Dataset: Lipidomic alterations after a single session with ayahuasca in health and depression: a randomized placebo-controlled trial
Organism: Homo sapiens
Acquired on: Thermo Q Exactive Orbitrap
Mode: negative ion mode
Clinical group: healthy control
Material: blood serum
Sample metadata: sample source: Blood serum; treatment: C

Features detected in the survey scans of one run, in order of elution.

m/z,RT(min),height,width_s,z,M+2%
418.9678,10.62,3.5e5,56,-,-
545.4578,10.62,3.4e5,5,-,-
496.8903,10.62,2.9e5,10,-,-
475.2553,10.62,2.2e5,8,-,-
552.3652,10.62,2.2e5,13,-,-
525.3102,10.62,1.7e5,4,-,-
183.0331,10.63,3.6e5,48,-,-
150.0020,10.63,2.4e5,4,-,-
185.1185,10.63,2.2e5,19,-,-
643.5554,10.64,3.9e5,24,-,-
375.2939,10.64,2.7e5,41,-,-
675.3485,10.65,3.7e5,18,-,-
287.0448,10.65,3.3e5,36,-,-
372.8865,10.65,3.2e5,26,-,-
304.9644,10.65,2.9e5,37,-,-
316.9247,10.65,2.4e5,9,-,-
441.0190,10.65,2.2e5,7,-,-
469.3111,10.65,2.0e5,6,-,-
217.0171,10.65,1.9e5,21,-,-
345.1922,10.65,1.9e5,8,-,-
360.9769,10.67,3.8e5,49,-,-
156.9442,10.67,3.4e5,39,-,-
203.9908,10.67,2.8e5,42,-,-
396.8767,10.67,2.8e5,20,-,-
483.0019,10.67,2.6e5,16,-,-
512.8560,10.67,2.4e5,6,-,-
211.1342,10.67,2.3e5,6,-,-
531.2835,10.68,3.7e5,88,-,-
839.3262,10.68,3.5e5,21,-,-
306.0268,10.68,3.2e5,40,-,-
257.1033,10.68,2.9e5,11,-,-
657.3165,10.68,2.1e5,6,-,-
750.3047,10.69,3.9e5,25,-,-
572.8768,10.69,3.4e5,17,-,-
314.9807,10.69,3.3e5,44,-,-
713.3024,10.69,2.7e5,9,-,-
303.1453,10.69,2.2e5,9,-,-
361.1873,10.69,2.1e5,8,-,-
437.2766,10.69,2.1e5,21,-,-
670.5747,10.70,3.1e5,19,-,-
592.9217,10.70,2.6e5,7,-,-
209.9343,10.70,2.5e5,10,-,-
753.3413,10.70,2.2e5,7,-,-
449.0986,10.70,2.2e5,6,-,-
440.9503,10.70,1.8e5,4,-,-
375.8946,10.71,3.7e5,34,-,-
689.3107,10.71,3.5e5,14,-,-
457.9993,10.71,3.1e5,23,-,-
203.0298,10.71,2.7e5,16,-,-
478.9340,10.72,4.1e5,44,-,-
396.9831,10.72,3.1e5,25,-,-
350.8504,10.72,2.4e5,13,-,-
597.2181,10.72,1.8e5,12,-,-
874.3047,10.74,4.1e5,21,-,-
350.9479,10.74,2.7e5,28,-,-
464.0160,10.74,2.5e5,35,-,-
976.5809,10.74,2.2e5,13,-,-
319.0341,10.74,1.7e5,5,-,-
334.9930,10.75,3.0e5,43,-,-
715.3953,10.75,2.7e5,7,-,-
227.1292,10.75,1.5e5,6,-,-
323.2209,10.76,3.1e5,21,-,-
496.8906,10.76,3.1e5,14,-,-
510.9186,10.76,3.0e5,12,-,-
759.3497,10.76,2.4e5,8,-,-
396.3930,10.76,2.4e5,10,-,-
473.2792,10.76,2.3e5,11,-,-
875.3023,10.77,4.0e5,11,-,-
705.6768,10.77,3.6e5,11,1,-
866.5924,10.77,3.4e5,16,-,-
216.0044,10.77,3.0e5,44,-,-
372.8865,10.77,2.5e5,10,-,-
216.9180,10.77,2.3e5,28,-,-
150.0019,10.77,2.3e5,9,-,-
816.5764,10.77,2.0e5,18,-,-
196.9944,10.78,3.9e5,49,-,-
156.9986,10.78,2.7e5,12,-,-
689.3094,10.80,3.0e5,4,-,-
492.9623,10.80,2.8e5,31,-,-
813.3365,10.80,2.7e5,9,-,-
209.0045,10.80,2.3e5,16,-,-
334.9387,10.81,2.9e5,26,-,-
445.2579,10.81,2.9e5,14,-,-
459.3276,10.81,2.8e5,35,-,-
876.3022,10.81,2.7e5,6,-,-
449.0981,10.81,2.5e5,4,-,-
500.9164,10.81,2.1e5,9,-,-
168.0197,10.81,2.0e5,6,-,-
167.9317,10.81,1.8e5,6,-,-
417.3227,10.82,2.9e5,9,-,-
358.9621,10.82,2.3e5,6,-,-
276.9590,10.82,2.3e5,28,-,-
301.0778,10.83,3.0e5,18,-,-
216.9890,10.83,2.5e5,15,-,-
651.2468,10.83,2.0e5,5,-,-
416.9760,10.84,3.3e5,44,-,-
202.9970,10.84,2.8e5,34,-,-
209.0673,10.84,2.2e5,9,-,-
301.0108,10.86,2.9e5,20,-,-
653.5362,10.86,2.9e5,6,-,-
330.9472,10.86,2.8e5,11,-,-
224.9930,10.86,1.8e5,9,-,-
394.9808,10.87,3.8e5,6,-,-
897.3477,10.87,2.9e5,15,-,-
491.2461,10.87,2.2e5,14,-,-
623.5734,10.88,3.9e5,3,-,-
759.4037,10.88,3.4e5,18,1,-
621.0017,10.88,2.9e5,18,-,-
217.0882,10.88,2.4e5,35,-,-
483.0017,10.88,2.2e5,10,-,-
313.1297,10.88,1.8e5,3,-,-
203.9827,10.88,1.7e5,7,-,-
549.5256,10.89,3.2e5,28,-,-
686.5689,10.89,3.0e5,14,-,-
747.7237,10.89,3.0e5,11,-,-
453.2895,10.89,2.8e5,11,-,-
459.2605,10.89,2.5e5,19,-,-
284.0305,10.90,3.0e5,56,-,-
173.0042,10.90,2.8e5,11,-,-
338.2398,10.90,2.4e5,6,-,-
301.1295,10.90,1.9e5,3,-,-
791.7497,10.91,2.2e5,7,-,-
351.2523,10.91,1.8e5,4,-,-
516.9356,10.93,4.0e5,48,-,-
345.2286,10.93,3.4e5,12,-,-
494.5028,10.94,3.0e5,9,-,-
217.0171,10.94,2.3e5,12,-,-
140.9725,10.94,2.3e5,29,-,-
378.9852,10.94,2.2e5,9,-,-
401.1817,10.94,1.9e5,5,-,-
440.9494,10.95,2.6e5,6,-,-
309.1739,10.95,2.3e5,9,-,-
287.1143,10.95,2.1e5,9,-,-
303.1452,10.95,2.0e5,15,-,-
285.2711,10.96,2.7e5,9,-,-
172.1425,10.96,2.7e5,11,-,-
389.2904,10.96,2.4e5,11,-,-
151.0400,10.96,2.3e5,12,-,-
871.6904,10.96,2.2e5,7,-,-
301.0779,10.96,2.2e5,29,-,-
670.5744,10.96,2.1e5,4,-,-
419.2652,10.96,1.8e5,4,-,-
358.9621,10.98,2.7e5,14,-,-
150.0018,10.98,2.5e5,10,-,-
228.0454,10.98,2.4e5,7,-,-
255.1242,10.98,2.2e5,7,-,-
168.0198,10.98,1.8e5,7,-,-
389.2184,10.99,2.7e5,11,-,-
239.1289,10.99,2.6e5,8,-,-
925.8103,10.99,2.6e5,5,-,-
209.9691,10.99,2.0e5,7,-,-
351.2211,11.00,3.9e5,57,-,-
318.0372,11.00,2.5e5,9,-,-
461.2400,11.00,2.3e5,15,-,-
651.2471,11.00,2.1e5,8,-,-
853.5353,11.00,2.0e5,7,-,-
388.0300,11.00,2.0e5,9,-,-
199.0529,11.00,1.9e5,9,-,-
359.2079,11.01,3.2e5,20,-,-
549.3654,11.01,3.2e5,11,-,-
405.2678,11.01,2.6e5,6,-,-
447.2713,11.01,2.4e5,11,-,-
125.0972,11.02,1.8e5,6,-,-
125.0432,11.03,2.6e5,19,-,-
517.3016,11.03,2.3e5,5,-,-
536.5500,11.05,3.4e5,10,-,-
345.1922,11.05,2.9e5,25,-,-
445.2600,11.05,2.4e5,7,-,-
932.5171,11.05,2.3e5,5,-,-
889.5126,11.06,3.1e5,9,-,-
301.1298,11.06,2.8e5,4,-,-
350.9481,11.06,2.6e5,9,-,-
217.0881,11.06,2.2e5,10,-,-
141.0619,11.06,2.0e5,24,-,-
877.5309,11.07,2.7e5,14,-,-
492.9622,11.07,2.6e5,6,-,-
156.9986,11.07,2.0e5,6,-,-
661.5267,11.08,2.3e5,6,-,-
869.6100,11.08,2.1e5,5,-,-
1003.6073,11.09,3.7e5,14,-,-
714.5083,11.09,2.5e5,7,-,-
457.9992,11.09,2.3e5,5,-,-
837.5580,11.09,2.1e5,6,-,-
389.2186,11.09,2.1e5,9,-,-
203.9828,11.09,1.6e5,4,-,-
362.9820,11.11,3.3e5,97,-,-
239.1289,11.11,3.0e5,5,-,-
469.0296,11.11,3.0e5,43,-,-
297.0082,11.11,2.8e5,37,-,-
1043.5297,11.11,2.5e5,7,-,-
429.2497,11.11,2.2e5,13,-,-
473.2397,11.11,2.0e5,4,-,-
440.9501,11.11,1.9e5,4,-,-
238.9897,11.12,2.8e5,7,-,-
101.0608,11.12,1.9e5,6,-,-
302.9992,11.13,3.4e5,52,-,-
487.2909,11.13,2.5e5,24,-,-
853.5383,11.13,2.5e5,7,-,-
200.1738,11.13,2.1e5,6,-,-
1008.5841,11.13,2.0e5,10,-,-
909.5640,11.14,4.1e5,14,-,-
925.5787,11.14,3.9e5,20,-,-
1042.5289,11.14,3.9e5,14,-,-
1063.5742,11.14,2.5e5,13,-,-
323.2207,11.14,2.3e5,6,-,-
915.5591,11.15,2.3e5,12,-,-
617.3234,11.15,2.2e5,6,-,-
283.1554,11.15,2.0e5,4,-,-
183.0330,11.15,1.8e5,4,-,-
702.5970,11.17,3.0e5,14,-,-
882.6248,11.17,2.8e5,7,-,-
878.5344,11.17,2.4e5,9,-,-
919.5688,11.18,2.8e5,11,-,-
479.4837,11.19,3.5e5,17,-,-
158.1267,11.19,3.4e5,89,-,-
301.2024,11.19,2.9e5,9,-,-
497.1680,11.19,2.8e5,12,-,-
405.2133,11.19,2.4e5,6,-,-
285.2710,11.19,2.3e5,6,-,-
301.0109,11.19,1.8e5,4,-,-
951.5638,11.20,2.6e5,4,-,-
140.9725,11.20,2.0e5,20,-,-
911.6140,11.20,2.0e5,6,-,-
875.5714,11.21,3.5e5,14,-,-
403.2703,11.21,2.4e5,6,-,-
187.1341,11.21,2.4e5,6,-,-
668.6034,11.21,2.0e5,6,-,-
383.2807,11.21,2.0e5,4,-,-
373.2238,11.23,2.2e5,5,-,-
881.6217,11.24,3.9e5,13,-,-
224.0235,11.24,2.1e5,6,-,-
414.8873,11.24,1.9e5,8,-,-
747.5828,11.25,3.7e5,16,1,-
717.5899,11.25,3.6e5,22,-,-
801.5524,11.25,3.0e5,11,-,-
459.3276,11.25,2.3e5,10,-,-
443.2290,11.25,2.0e5,18,-,-
102.8510,11.25,1.9e5,7,-,-
1113.5684,11.26,3.1e5,9,-,-
871.5931,11.26,2.9e5,12,1,-
193.9621,11.26,2.5e5,8,-,-
287.1867,11.26,2.4e5,26,-,-
256.2002,11.26,2.1e5,12,-,-
419.2651,11.26,2.0e5,7,-,-
899.6147,11.26,1.9e5,7,-,-
1075.5928,11.27,2.9e5,11,1,-
266.1516,11.27,2.7e5,7,-,-
231.0873,11.27,2.6e5,6,-,-
457.9991,11.27,2.3e5,33,-,-
764.6010,11.27,2.3e5,8,-,-
127.0400,11.27,2.2e5,8,-,-
964.5526,11.29,2.8e5,9,-,-
358.9620,11.29,2.4e5,32,-,-
898.6118,11.30,2.8e5,11,-,-
1111.5702,11.30,2.2e5,11,-,-
385.2598,11.30,1.8e5,7,-,-
805.6493,11.31,3.9e5,19,-,-
981.6037,11.31,2.6e5,4,-,-
198.9756,11.31,2.6e5,22,-,-
287.0449,11.31,2.5e5,32,-,-
931.6068,11.32,3.9e5,14,-,-
280.9790,11.32,3.2e5,61,-,-
465.9870,11.32,2.2e5,29,-,-
216.9891,11.32,1.9e5,14,-,-
379.1978,11.33,1.9e5,4,-,-
431.2655,11.33,1.7e5,14,-,-
859.6182,11.35,3.0e5,11,-,-
306.0268,11.35,2.8e5,18,-,-
273.0986,11.35,2.4e5,3,-,-
977.9219,11.35,2.3e5,15,-,-
343.1401,11.35,2.2e5,5,-,-
487.2555,11.35,2.1e5,12,-,-
110.9758,11.35,1.8e5,5,-,-
283.2283,11.35,1.6e5,4,-,-
406.2888,11.36,2.5e5,8,-,-
257.1762,11.36,2.3e5,14,-,-
269.1397,11.36,2.1e5,11,-,-
255.1605,11.36,2.1e5,18,-,-
341.1606,11.36,1.9e5,7,-,-
359.2442,11.36,1.7e5,5,-,-
233.1032,11.36,1.6e5,7,-,-
843.8546,11.37,3.7e5,7,-,-
355.0108,11.37,3.0e5,20,-,-
521.5304,11.37,3.0e5,17,-,-
173.0043,11.37,3.0e5,48,-,-
319.1401,11.37,2.0e5,18,-,-
169.0507,11.37,2.0e5,12,-,-
999.8625,11.37,1.9e5,4,-,-
617.3224,11.37,1.5e5,6,-,-
540.3467,11.38,3.3e5,7,-,-
202.9970,11.38,2.6e5,22,-,-
501.3070,11.38,1.9e5,11,-,-
451.4526,11.38,1.9e5,9,-,-
394.2706,11.38,1.8e5,7,-,-
416.9761,11.39,1.7e5,6,-,-
166.0873,11.39,1.5e5,5,-,-
349.1425,11.41,1.9e5,4,-,-
253.1075,11.41,1.7e5,6,-,-
209.9691,11.42,3.6e5,15,-,-
669.2961,11.42,3.4e5,28,-,-
257.0522,11.42,3.0e5,29,-,-
523.3313,11.42,2.8e5,7,-,-
619.3014,11.42,2.7e5,11,-,-
245.1396,11.42,2.6e5,17,-,-
661.5485,11.42,2.4e5,4,-,-
670.5743,11.42,2.3e5,8,-,-
367.1528,11.42,2.2e5,7,-,-
217.0880,11.42,1.8e5,10,-,-
315.2542,11.42,1.8e5,4,-,-
418.2158,11.43,2.3e5,22,-,-
301.0109,11.43,2.2e5,13,-,-
170.9113,11.43,2.0e5,17,-,-
409.3322,11.43,1.9e5,3,-,-
297.1347,11.43,1.9e5,12,-,-
313.1751,11.44,2.3e5,14,-,-
127.0401,11.45,1.9e5,18,-,-
112.0769,11.47,2.3e5,16,-,-
351.1218,11.47,1.9e5,9,-,-
531.3179,11.48,2.0e5,6,-,-
549.5619,11.49,2.7e5,12,-,-
394.9765,11.49,2.1e5,4,-,-
116.9286,11.49,1.9e5,12,-,-
407.2832,11.49,1.9e5,4,-,-
394.2709,11.49,1.8e5,5,-,-
651.2469,11.49,1.8e5,6,-,-
351.2519,11.49,1.8e5,10,-,-
317.1246,11.49,1.7e5,4,-,-
141.0618,11.49,1.6e5,6,-,-
703.7343,11.50,3.6e5,7,1,-
383.1438,11.50,2.2e5,22,-,-
347.2077,11.50,2.1e5,7,-,-
283.1187,11.50,1.8e5,6,-,-
563.5771,11.50,1.7e5,9,-,-
198.1136,11.51,2.3e5,22,-,-
469.1581,11.51,2.2e5,8,-,-
131.0714,11.51,1.9e5,9,-,-
214.1088,11.51,1.6e5,12,-,-
717.7492,11.53,3.9e5,8,1,-
475.2910,11.53,2.3e5,14,-,-
365.2365,11.53,1.7e5,14,-,-
847.6526,11.54,2.8e5,21,1,-
467.2056,11.54,2.0e5,9,-,-
591.5721,11.54,2.0e5,10,-,-
519.1495,11.54,1.9e5,9,-,-
377.2184,11.54,1.8e5,13,-,-
369.2646,11.54,1.5e5,5,-,-
209.0672,11.55,2.5e5,49,-,-
231.1239,11.55,2.3e5,7,-,-
319.1400,11.55,2.1e5,14,-,-
301.0108,11.55,2.0e5,5,-,-
126.9051,11.55,1.8e5,4,-,-
519.2409,11.55,1.8e5,7,-,-
359.2441,11.56,2.6e5,59,-,-
171.0664,11.56,2.4e5,30,-,-
471.2594,11.56,2.2e5,4,-,-
349.1424,11.56,2.1e5,6,-,-
208.9349,11.56,1.9e5,6,-,-
355.2129,11.56,1.8e5,12,-,-
281.0369,11.56,1.7e5,6,-,-
343.1401,11.57,2.3e5,25,-,-
464.0159,11.57,2.2e5,27,-,-
295.0955,11.57,2.1e5,15,-,-
225.9947,11.57,1.8e5,6,-,-
317.1244,11.57,1.7e5,8,-,-
137.0608,11.59,2.1e5,17,-,-
300.0809,11.59,2.0e5,15,-,-
501.2712,11.59,1.9e5,11,-,-
168.0304,11.59,1.7e5,7,-,-
301.0777,11.59,1.5e5,6,-,-
151.0401,11.60,3.5e5,93,-,-
329.1971,11.60,3.2e5,38,-,-
745.7811,11.60,3.0e5,9,-,-
759.7961,11.60,2.7e5,7,-,-
475.1752,11.60,2.3e5,19,-,-
577.5928,11.60,2.1e5,12,-,-
469.0294,11.61,2.5e5,43,-,-
311.1269,11.61,2.4e5,14,-,-
357.1561,11.61,2.2e5,19,-,-
401.2546,11.61,2.0e5,9,-,-
337.1426,11.61,1.5e5,8,-,-
204.0001,11.62,2.4e5,13,-,-
297.1346,11.62,2.2e5,6,-,-
281.1747,11.62,2.1e5,18,-,-
540.3473,11.62,2.1e5,9,-,-
495.4421,11.62,1.9e5,10,-,-
309.2052,11.63,3.3e5,30,-,-
227.0538,11.63,2.4e5,13,-,-
187.0099,11.63,2.0e5,19,-,-
441.0181,11.63,1.9e5,17,-,-
203.0927,11.63,1.8e5,7,-,-
479.3229,11.65,2.7e5,27,-,-
355.1764,11.65,2.3e5,28,-,-
150.0019,11.65,2.2e5,20,-,-
459.3274,11.66,2.7e5,73,-,-
397.2235,11.66,2.1e5,5,-,-
165.0669,11.66,1.9e5,4,-,-
149.0608,11.66,1.6e5,10,-,-
145.0870,11.67,2.1e5,14,-,-
407.2833,11.67,2.1e5,9,-,-
301.1296,11.68,3.9e5,123,-,-
